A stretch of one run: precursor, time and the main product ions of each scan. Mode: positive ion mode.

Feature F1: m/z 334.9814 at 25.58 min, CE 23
strong (>30%): 126.066 205.024 285.724

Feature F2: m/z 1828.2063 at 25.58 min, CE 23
strong (>30%): 189.877 205.167 278.080 362.182 364.084 1583.074 1772.314

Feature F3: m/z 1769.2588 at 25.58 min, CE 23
strong (>30%): 182.989 188.278 220.336 267.052 391.742 798.231 1104.691

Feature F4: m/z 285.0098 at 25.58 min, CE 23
strong (>30%): 53.663 60.801 87.775 100.643 107.566 110.382 116.259 132.486 232.386 248.912

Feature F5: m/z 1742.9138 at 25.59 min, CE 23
strong (>30%): 290.470 333.024 404.132 806.270 1468.152

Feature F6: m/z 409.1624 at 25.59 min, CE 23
strong (>30%): 409.162
medium (5-30%): 80.948 86.112 182.211

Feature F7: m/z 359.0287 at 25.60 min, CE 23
strong (>30%): 56.168 59.014 63.507 73.955 85.646 86.729 103.426 106.367 126.309 129.543 149.706 332.793 341.599

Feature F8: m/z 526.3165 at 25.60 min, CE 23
strong (>30%): 55.941 131.136 336.854 426.664 441.935

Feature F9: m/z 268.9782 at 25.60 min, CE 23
strong (>30%): 60.918 66.059 69.084 111.867 114.141 172.085 176.159

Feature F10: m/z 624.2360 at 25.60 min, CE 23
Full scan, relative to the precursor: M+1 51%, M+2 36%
strong (>30%): 66.091 113.962 185.881 239.094 283.999 302.923 311.964 491.730

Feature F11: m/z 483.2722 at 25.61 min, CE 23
strong (>30%): 101.964 102.915 158.166 322.809

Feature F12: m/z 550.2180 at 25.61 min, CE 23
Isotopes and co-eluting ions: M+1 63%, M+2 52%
strong (>30%): 63.018 74.070 113.003 153.844 179.200 207.882 424.725

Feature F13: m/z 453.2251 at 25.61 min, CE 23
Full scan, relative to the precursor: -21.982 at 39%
strong (>30%): 88.978 111.063 453.224
medium (5-30%): 74.981 77.881

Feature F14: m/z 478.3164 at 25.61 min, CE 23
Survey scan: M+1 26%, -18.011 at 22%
strong (>30%): 72.102 87.991 170.959 350.182

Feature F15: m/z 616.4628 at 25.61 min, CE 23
strong (>30%): 203.086
medium (5-30%): 68.985 69.527 74.594 81.671 87.797 122.418 140.548 140.593 171.482 202.340 203.096 222.561 283.665

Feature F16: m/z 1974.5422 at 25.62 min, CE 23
strong (>30%): 202.089 204.493 207.089 231.212 799.376 1592.605

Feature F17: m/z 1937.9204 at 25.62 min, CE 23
strong (>30%): 159.088 393.368 608.065 849.986 856.412 916.599 1008.537 1018.218 1064.006 1237.355

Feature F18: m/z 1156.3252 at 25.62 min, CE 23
strong (>30%): 178.847 301.683 321.288 348.791 363.165 499.428 606.609 715.250 802.037 1000.982

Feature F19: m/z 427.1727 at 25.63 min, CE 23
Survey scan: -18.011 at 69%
strong (>30%): 427.172
medium (5-30%): 86.933 88.054 112.906 128.891 137.821 162.020 167.199 398.661

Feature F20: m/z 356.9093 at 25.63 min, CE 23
strong (>30%): 73.047 91.057 287.007 315.339 325.696

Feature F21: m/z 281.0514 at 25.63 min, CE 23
strong (>30%): 61.925 68.086 73.910 152.999 202.065 281.051

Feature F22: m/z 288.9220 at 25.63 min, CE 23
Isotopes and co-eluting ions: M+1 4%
strong (>30%): 90.977 220.935
medium (5-30%): 67.035

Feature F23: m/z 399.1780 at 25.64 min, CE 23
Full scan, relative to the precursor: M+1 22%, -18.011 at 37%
strong (>30%): 399.178
weak (<5%): 66.007 68.992 103.054 168.835 175.993

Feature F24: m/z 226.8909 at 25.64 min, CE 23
strong (>30%): 54.976 58.895 100.128 191.179

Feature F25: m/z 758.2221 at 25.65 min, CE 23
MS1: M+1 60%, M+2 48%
strong (>30%): 281.051 299.061 355.070 359.029 415.036 429.088 503.108
medium (5-30%): 149.045 167.055 221.085 225.043 239.095 245.929 295.104 341.019 475.005 758.225
weak (<5%): 108.994

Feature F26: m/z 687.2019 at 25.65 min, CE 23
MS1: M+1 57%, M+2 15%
strong (>30%): 430.090 431.087 432.086
medium (5-30%): 80.948 90.977 144.184 359.031 371.457 572.443 610.641

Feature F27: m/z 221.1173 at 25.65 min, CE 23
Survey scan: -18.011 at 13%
strong (>30%): 221.117
medium (5-30%): 57.019 65.033 90.977 166.961
weak (<5%): 96.027

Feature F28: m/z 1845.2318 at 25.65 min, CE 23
strong (>30%): 178.470 192.550 246.682 369.526 437.007 468.135 485.715 559.328 748.461 915.171 1601.926

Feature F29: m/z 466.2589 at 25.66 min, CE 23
strong (>30%): 60.495 99.588 121.565 179.439 218.995 227.304 424.477

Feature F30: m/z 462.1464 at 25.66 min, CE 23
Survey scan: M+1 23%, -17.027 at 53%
strong (>30%): 61.060 64.938 114.068 118.947 218.002 228.287 352.056 356.374

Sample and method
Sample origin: Homo sapiens
MS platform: Thermo Orbitrap Exploris 240
Study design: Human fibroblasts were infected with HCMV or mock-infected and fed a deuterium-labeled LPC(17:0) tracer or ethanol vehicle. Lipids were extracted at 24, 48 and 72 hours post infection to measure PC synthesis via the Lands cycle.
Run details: treatment: mock infection; strain: HFF-hTERT fibroblasts; material: cultured fibroblast cells; time: 48 hours post infection; sample source: Primary human fibroblast cells (HFF)
Title: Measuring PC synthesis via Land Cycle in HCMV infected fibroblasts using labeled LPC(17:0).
